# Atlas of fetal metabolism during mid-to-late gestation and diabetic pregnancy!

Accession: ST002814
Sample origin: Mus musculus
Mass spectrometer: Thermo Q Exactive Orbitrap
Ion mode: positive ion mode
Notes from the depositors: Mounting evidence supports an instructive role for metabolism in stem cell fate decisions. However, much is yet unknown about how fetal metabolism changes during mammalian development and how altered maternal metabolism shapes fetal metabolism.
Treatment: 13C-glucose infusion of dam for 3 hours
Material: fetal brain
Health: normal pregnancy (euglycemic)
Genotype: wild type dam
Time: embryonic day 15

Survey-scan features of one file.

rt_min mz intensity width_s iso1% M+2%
17.12 176.867 5.0e4 21 - -
17.12 640.697 4.3e4 21 39 41
17.12 176.939 4.2e4 14 - -
17.12 478.741 4.2e4 21 - -
17.12 160.847 4.1e4 17 - -
17.12 414.743 4.1e4 21 - -
17.12 560.725 3.8e4 45 - -
17.12 722.681 3.7e4 24 - -
17.12 232.040 3.6e4 66 - -
17.12 738.654 3.4e4 17 - -
17.12 760.637 3.4e4 28 33 64
17.12 540.741 3.4e4 21 - -
17.12 676.655 2.9e4 24 - -
17.12 576.699 2.8e4 20 - -
17.12 94.940 2.8e4 27 - -
17.12 370.753 2.8e4 21 - -
17.12 94.955 2.7e4 21 - -
17.12 822.638 2.5e4 24 - -
17.12 94.927 2.1e4 20 - -
17.12 421.172 1.9e4 62 - -
17.12 678.653 1.8e4 24 - -
17.12 838.611 1.8e4 17 - -
17.12 356.777 1.8e4 21 - -
17.12 776.610 1.7e4 17 - -
17.12 740.654 1.6e4 20 - -
17.12 178.810 1.6e4 17 - -
17.12 498.725 1.5e4 20 - -
17.12 824.637 1.5e4 20 - -
17.12 112.931 1.4e4 38 - -
17.12 81.988 1.4e4 21 - -
17.12 798.592 1.4e4 24 - -
17.12 176.843 1.3e4 24 - -
17.12 692.680 1.3e4 42 - -
17.12 138.876 1.3e4 21 - -
17.12 791.636 1.2e4 17 - -
17.12 198.898 1.2e4 28 - -
17.12 157.979 1.2e4 80 - -
17.12 842.613 1.2e4 17 - -
17.12 840.610 1.2e4 14 - -
17.12 783.650 1.1e4 17 - -
17.12 372.751 1.1e4 14 - -
17.12 710.657 1.1e4 31 - -
17.12 178.865 1.0e4 14 - -
17.12 649.689 1.0e4 14 - -
17.12 962.546 9.9e3 17 - -
17.12 711.658 9.9e3 35 - -
17.12 178.938 9.5e3 14 - -
17.12 826.638 9.5e3 31 - -
17.12 139.978 8.2e3 77 - -
17.12 602.715 7.1e3 45 - -
17.12 118.052 7.0e3 28 - -
17.18 137.980 3.9e4 91 - -
17.18 806.663 2.1e4 31 - -
17.18 860.594 2.0e4 24 44 96
17.18 94.933 2.0e4 24 - -
17.18 784.649 1.3e4 18 - -
17.18 792.636 1.1e4 20 - -
17.18 634.715 1.1e4 41 - -
17.18 702.671 1.1e4 31 - -
17.18 260.898 9.6e3 62 - -
17.18 803.625 7.6e3 20 - -
17.18 94.943 7.5e3 14 - -
17.18 350.006 7.5e3 59 - -
17.18 680.654 7.3e3 20 - -
17.23 94.919 2.0e4 34 - -
17.23 846.618 1.6e4 31 - -
17.23 653.693 1.2e4 38 - -
17.23 882.574 1.1e4 31 - -
17.23 89.069 1.0e4 25 - -
17.23 733.671 9.9e3 34 - -
17.23 695.684 9.8e3 34 - -
17.23 726.683 9.5e3 38 - -
17.23 610.703 9.0e3 45 - -
17.23 663.683 7.8e3 31 - -
17.23 250.091 6.6e3 28 - -
17.29 946.573 9.9e3 45 - -
17.35 250.037 6.9e3 31 - -
17.41 250.156 8.2e3 55 - -
17.41 118.120 7.9e3 141 - -
17.41 630.733 6.6e3 14 - -
17.41 240.886 5.7e3 24 - -
17.41 566.733 5.2e3 14 - -
17.47 212.130 3.3e4 42 - -
17.53 203.223 5.0e3 88 - -
17.59 235.117 6.4e3 315 - -
17.59 142.123 5.6e3 186 - -
17.59 561.724 4.3e3 17 - -
17.64 118.073 6.7e3 56 - -
17.70 212.127 4.2e4 38 - -
17.70 336.810 2.0e4 28 - -
17.70 250.094 7.4e3 42 - -
17.70 778.609 6.4e3 21 - -
17.70 128.107 5.6e3 328 - -
17.70 117.139 4.7e3 211 - -
17.70 198.123 4.6e3 235 - -
17.76 454.724 1.1e4 31 - -
17.76 418.755 1.1e4 28 - -
17.76 520.693 9.1e3 35 - -
17.76 536.668 9.1e3 24 - -
17.76 402.781 7.3e3 35 - -
